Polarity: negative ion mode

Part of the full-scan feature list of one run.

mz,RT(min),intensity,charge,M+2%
164.886,12.86,5.5e1,-,-
158.887,12.89,4.3e1,-,-
485.265,12.92,1.2e2,1,-
156.889,12.94,5.2e1,-,-
311.159,12.98,4.1e1,-,-
164.887,13.11,4.7e1,-,-
344.838,13.13,3.1e1,-,-
100.927,13.21,3.6e1,-,-
174.858,13.25,3.8e1,-,-
309.163,13.30,7.4e1,-,-
161.885,13.40,3.9e1,-,-
161.888,13.49,4.3e1,-,-
156.890,13.49,4.1e1,-,-
164.886,13.52,5.0e1,-,-
311.158,13.52,3.1e1,-,-
162.884,13.57,8.6e1,-,-
161.884,13.60,3.4e1,-,-
174.858,13.67,3.6e1,-,-
202.886,13.83,3.1e1,-,-
161.887,13.88,3.4e1,-,-
160.888,13.91,3.5e1,-,-
201.885,13.96,3.1e1,-,-
159.887,14.05,4.1e1,-,-
164.883,14.13,3.5e1,-,-
158.887,14.20,3.3e1,-,-
164.887,14.32,3.8e1,-,-
158.885,14.39,3.1e1,-,-
164.884,14.49,3.4e1,-,-
655.390,14.54,6.5e1,-,-
158.884,14.62,3.4e1,-,-
164.888,14.73,3.8e1,-,-
353.189,14.78,3.5e1,-,-
180.933,14.88,8.3e1,-,-
198.885,14.91,4.8e1,-,-
160.927,14.93,7.1e1,-,-
158.932,14.95,4.3e1,-,-
178.937,14.96,4.5e1,-,-
240.856,14.96,4.1e1,-,-
118.922,15.05,3.9e1,-,-
158.885,15.05,3.5e1,-,-
198.888,15.10,5.1e1,-,-
244.851,15.13,4.4e1,-,-
242.856,15.15,4.5e1,-,-
162.886,15.19,7.6e1,-,-
159.886,15.22,5.6e1,-,-
158.888,15.22,4.2e1,-,-
325.169,15.24,4.4e1,-,-
485.259,15.27,3.1e1,-,-
164.887,15.32,4.7e1,-,-
144.890,15.32,4.0e1,-,-
457.296,15.32,3.2e1,-,-
160.886,15.34,6.6e1,-,-
146.893,15.34,3.8e1,-,-
925.194,15.34,3.4e1,-,-
238.857,15.36,3.9e1,-,-
242.860,15.36,3.8e1,-,-
713.157,15.41,4.9e1,-,-
156.889,15.41,4.6e1,-,-
158.884,15.42,4.1e1,-,-
262.812,15.44,3.3e1,-,-
240.860,15.47,4.7e1,-,-
714.156,15.47,3.2e1,-,-
161.887,15.51,4.6e1,-,-
158.887,15.51,3.7e1,-,-
164.887,15.56,4.5e1,-,-
238.861,15.68,3.6e1,-,-
161.886,15.73,3.7e1,-,-
485.262,15.75,3.9e1,-,-
357.142,15.76,5.8e1,-,-
355.146,15.78,6.5e1,-,-
925.209,15.80,4.5e1,-,-
117.921,15.81,7.3e1,-,-
160.888,15.87,4.2e1,-,-
713.157,15.88,6.1e1,1,-
116.921,15.93,2.9e2,-,-
713.150,16.00,5.2e1,-,-
240.861,16.00,3.4e1,-,-
134.889,16.05,5.3e1,-,-
713.158,16.21,4.7e1,1,-
741.395,16.26,4.8e1,-,-
325.173,16.34,3.4e1,-,-
101.929,16.36,5.1e1,-,-
234.812,16.36,3.9e1,-,-
234.809,16.39,3.4e1,-,-
201.850,16.41,4.3e1,-,-
100.928,16.43,2.6e2,-,-
325.168,16.55,3.2e1,-,-
199.844,16.56,6.9e1,-,-
113.922,16.56,5.2e1,-,-
200.849,16.58,1.3e2,-,-
115.913,16.60,4.3e2,-,-
926.197,16.60,3.2e1,-,-
383.692,16.61,3.8e1,-,-
184.857,16.61,3.1e1,-,-
397.212,16.63,3.6e1,-,-
100.964,16.68,3.5e1,-,-
397.208,16.75,3.5e1,-,-
182.981,16.77,4.1e1,-,-
294.171,16.94,3.6e1,-,-
201.852,16.94,3.5e1,-,-
178.837,16.97,3.6e1,-,-
242.167,16.99,7.0e1,-,-
713.156,16.99,6.7e1,-,-
452.395,17.02,5.5e1,-,-
926.199,17.02,5.1e1,-,-
182.980,17.04,5.1e1,-,-
691.517,17.06,3.8e1,-,-
293.167,17.09,1.5e2,-,-
199.844,17.19,5.2e1,-,-
806.601,17.21,4.1e1,-,-
485.262,17.40,3.9e1,-,-
713.150,17.46,5.7e1,1,-
278.976,17.52,4.9e1,-,-
695.523,17.52,3.2e1,-,-
925.201,17.53,7.6e1,1,32
691.511,17.55,4.2e1,-,-
178.836,17.55,3.4e1,-,-
219.977,17.57,3.1e1,-,-
441.242,17.57,3.1e1,-,-
806.592,17.60,4.7e1,-,-
485.260,17.60,4.4e1,1,-
182.983,17.60,3.7e1,-,-
117.920,17.62,4.1e1,-,-
169.871,17.63,5.5e1,-,-
713.165,17.67,3.8e1,-,-
112.980,17.69,2.3e2,-,-
520.888,17.69,7.4e1,-,-
452.904,17.69,6.4e1,-,-
724.846,17.69,3.8e1,-,-
182.979,17.69,3.3e1,-,-
248.952,17.70,1.1e2,-,-
158.904,17.70,8.1e1,-,-
384.919,17.70,6.7e1,-,-
588.877,17.70,6.1e1,-,-
180.964,17.70,3.8e1,-,-
316.936,17.72,1.1e2,-,-
805.593,17.74,7.4e1,-,-
806.607,17.77,4.8e1,-,-
190.921,17.82,1.1e2,-,-
401.792,17.84,7.1e1,-,-
122.964,17.86,9.3e1,-,-
758.495,17.87,4.2e1,-,-
837.430,17.89,3.3e1,-,-
103.916,17.89,3.3e1,-,-
307.842,17.92,6.6e1,-,-
478.673,17.92,4.8e1,-,-
217.855,17.92,4.3e1,-,-
787.415,17.92,3.7e1,-,-
144.890,17.94,5.2e1,-,-
143.893,17.94,3.9e1,-,-
216.820,17.94,3.9e1,-,-
418.730,17.94,3.9e1,-,-
159.886,17.96,1.2e2,-,-
744.445,17.96,4.8e1,-,-
857.391,17.96,3.7e1,-,-
628.552,17.96,3.7e1,-,-
184.883,17.96,3.5e1,-,-
786.432,17.96,3.4e1,-,-
307.773,17.97,1.2e2,-,-
360.707,17.97,9.3e1,-,-
364.712,17.97,8.1e1,-,-
564.607,17.97,5.4e1,-,-
567.604,17.97,5.2e1,-,-
434.655,17.97,5.1e1,-,-
218.821,17.97,4.8e1,-,-
148.894,17.97,4.7e1,-,-
561.598,17.97,4.5e1,-,-
401.698,17.97,4.0e1,-,-
716.500,17.97,3.8e1,-,-
806.375,17.97,3.8e1,-,-
707.472,17.97,3.8e1,-,-
490.659,17.97,3.5e1,-,-
214.818,17.97,3.2e1,-,-
304.772,17.99,1.8e2,-,-
407.694,17.99,5.2e1,-,-
562.623,17.99,4.5e1,-,-
565.613,17.99,3.6e1,-,-
449.669,18.01,1.0e2,-,-
362.705,18.01,9.2e1,-,-
300.775,18.01,8.3e1,-,-
454.664,18.01,6.4e1,-,-
404.698,18.01,6.1e1,-,-
146.892,18.01,6.1e1,-,-
190.881,18.01,6.0e1,-,-
548.584,18.01,5.8e1,-,-
589.547,18.01,5.6e1,-,-
403.696,18.01,5.4e1,-,-
566.615,18.01,5.3e1,-,-
309.772,18.01,5.2e1,-,-
298.774,18.01,5.1e1,-,-
739.446,18.01,4.9e1,1,-
400.697,18.01,4.8e1,-,-
660.466,18.01,4.1e1,-,-
813.386,18.01,3.7e1,-,-
542.585,18.01,3.7e1,-,-
682.478,18.01,3.4e1,-,-
306.773,18.03,1.6e2,-,-
448.663,18.03,9.9e1,-,-
301.775,18.03,8.7e1,-,-
358.706,18.03,8.0e1,-,-
665.504,18.03,7.1e1,-,-
402.701,18.03,6.9e1,-,-
598.562,18.03,6.4e1,-,-
518.588,18.03,6.0e1,-,-
568.615,18.03,5.7e1,-,-
523.589,18.03,5.4e1,-,-
309.777,18.03,5.3e1,-,-
433.643,18.03,5.2e1,-,-
408.694,18.03,5.0e1,-,-
601.546,18.03,4.4e1,-,-
658.472,18.03,4.3e1,-,-
458.661,18.03,4.2e1,-,-
586.536,18.03,4.2e1,-,-
577.544,18.03,3.8e1,-,-
501.597,18.03,3.6e1,-,-
622.537,18.03,3.4e1,-,-
140.894,18.03,3.4e1,-,-
524.578,18.03,3.4e1,-,-
244.846,18.03,3.3e1,-,-
302.773,18.04,1.6e2,-,-
308.774,18.04,1.4e2,-,-
450.668,18.04,1.1e2,-,-
362.708,18.04,1.0e2,-,-
361.706,18.04,9.7e1,-,-
447.660,18.04,9.7e1,-,-
310.775,18.04,8.2e1,-,-
363.704,18.04,7.5e1,-,-
597.547,18.04,6.1e1,-,-
405.699,18.04,5.7e1,-,-
188.879,18.04,4.2e1,-,-
367.713,18.04,3.8e1,-,-
690.464,18.04,3.8e1,-,-
249.803,18.04,3.3e1,-,-
306.770,18.06,1.5e2,-,-
308.771,18.06,1.3e2,-,-
359.702,18.06,8.0e1,-,-
444.666,18.06,6.2e1,-,-
508.600,18.06,5.9e1,-,-
510.593,18.06,4.7e1,-,-
406.694,18.06,4.7e1,-,-
431.644,18.06,4.6e1,-,-
356.706,18.06,4.6e1,-,-
553.591,18.06,4.6e1,-,-
187.881,18.06,4.4e1,-,-
694.453,18.06,4.3e1,-,-
549.580,18.06,4.1e1,-,-
456.663,18.06,4.0e1,-,-
503.594,18.06,3.9e1,-,-
735.437,18.06,3.8e1,-,-
551.581,18.06,3.6e1,-,-
163.884,18.06,3.5e1,-,-
555.591,18.06,3.1e1,-,-
305.773,18.08,1.5e2,-,-
303.773,18.08,1.1e2,-,-
452.665,18.08,9.6e1,-,-
360.703,18.08,8.8e1,-,-
593.547,18.08,7.9e1,-,-
357.703,18.08,7.4e1,-,-
596.551,18.08,7.4e1,-,-
594.544,18.08,7.0e1,-,-
588.548,18.08,6.0e1,-,-
365.711,18.08,5.7e1,-,-
521.581,18.08,4.9e1,-,-
442.664,18.08,4.7e1,-,-
742.437,18.08,4.6e1,-,-
478.659,18.08,4.4e1,-,-
215.815,18.08,3.9e1,-,-
784.410,18.08,3.6e1,-,-
693.460,18.08,3.6e1,-,-
619.538,18.08,3.5e1,-,-
246.850,18.08,3.5e1,-,-
768.432,18.08,3.3e1,-,-
652.484,18.08,3.3e1,-,-
361.703,18.09,9.1e1,-,-
522.594,18.09,6.4e1,-,-
506.600,18.09,5.8e1,-,-
585.544,18.09,4.8e1,-,-
602.561,18.09,4.7e1,-,-
407.698,18.09,3.8e1,-,-
696.470,18.09,3.5e1,-,-
240.854,18.09,3.2e1,-,-
366.709,18.11,5.3e1,-,-
509.600,18.11,5.1e1,-,-
504.591,18.11,5.0e1,-,-
440.666,18.11,3.4e1,-,-
451.666,18.13,8.5e1,-,-
299.776,18.13,6.3e1,-,-
584.553,18.13,4.5e1,-,-
661.469,18.13,4.2e1,-,-
580.546,18.13,3.5e1,-,-
664.472,18.14,4.2e1,-,-
579.544,18.14,4.0e1,-,-
505.597,18.16,4.5e1,-,-
551.587,18.16,4.2e1,-,-
392.687,18.16,3.6e1,-,-
365.703,18.20,4.9e1,-,-
368.719,18.20,3.4e1,-,-
298.779,18.21,4.8e1,-,-
664.478,18.21,3.9e1,-,-
590.552,18.21,3.9e1,-,-
246.927,18.21,3.6e1,-,-
366.701,18.21,3.2e1,-,-
662.472,18.21,3.1e1,-,-
691.484,18.23,3.2e1,-,-
671.534,18.25,4.9e1,-,-
296.779,18.25,3.4e1,-,-
360.708,18.26,6.5e1,-,-
406.703,18.26,3.8e1,-,-
399.699,18.26,3.1e1,-,-
439.656,18.28,3.4e1,-,-
514.594,18.28,3.3e1,-,-
445.661,18.31,3.5e1,-,-
531.666,18.31,3.3e1,-,-
102.940,18.33,3.6e1,-,-
504.598,18.33,3.3e1,-,-
362.703,18.35,5.0e1,-,-
366.709,18.35,3.7e1,-,-
299.781,18.38,4.3e1,-,-
672.528,18.38,3.4e1,-,-
308.773,18.40,9.3e1,-,-
358.702,18.40,3.4e1,-,-
298.782,18.47,3.9e1,-,-
447.664,18.47,3.9e1,-,-
358.710,18.47,3.8e1,-,-
451.659,18.47,3.5e1,-,-
445.667,18.47,3.4e1,-,-
304.777,18.48,1.0e2,-,-
452.658,18.48,3.3e1,-,-
304.774,18.50,9.5e1,-,-
301.772,18.50,5.1e1,-,-
250.931,18.50,5.1e1,-,-
404.701,18.52,3.5e1,-,-
366.716,18.52,3.2e1,-,-
301.778,18.54,5.9e1,-,-
310.775,18.54,4.9e1,-,-
309.775,18.57,3.2e1,-,-
250.935,18.59,5.4e1,-,-
310.770,18.64,5.3e1,-,-
361.709,18.64,3.8e1,-,-
365.702,18.66,3.4e1,-,-
362.709,18.69,5.7e1,-,-
190.882,18.69,3.1e1,-,-
364.713,18.71,4.5e1,-,-
366.712,18.71,3.6e1,-,-
302.775,18.77,8.7e1,-,-
308.776,18.77,6.0e1,-,-
363.707,18.77,3.9e1,-,-
304.776,18.81,8.9e1,-,-
248.930,18.86,6.6e1,-,-
361.703,18.89,4.1e1,-,-
441.673,18.89,3.2e1,-,-
301.775,18.91,4.8e1,-,-
250.930,19.00,5.0e1,-,-
360.706,19.03,3.3e1,-,-
307.772,19.05,5.0e1,-,-
362.711,19.11,3.7e1,-,-
308.769,19.22,6.0e1,-,-
364.712,19.22,3.2e1,-,-
363.706,19.23,3.8e1,-,-
240.857,19.27,3.3e1,-,-
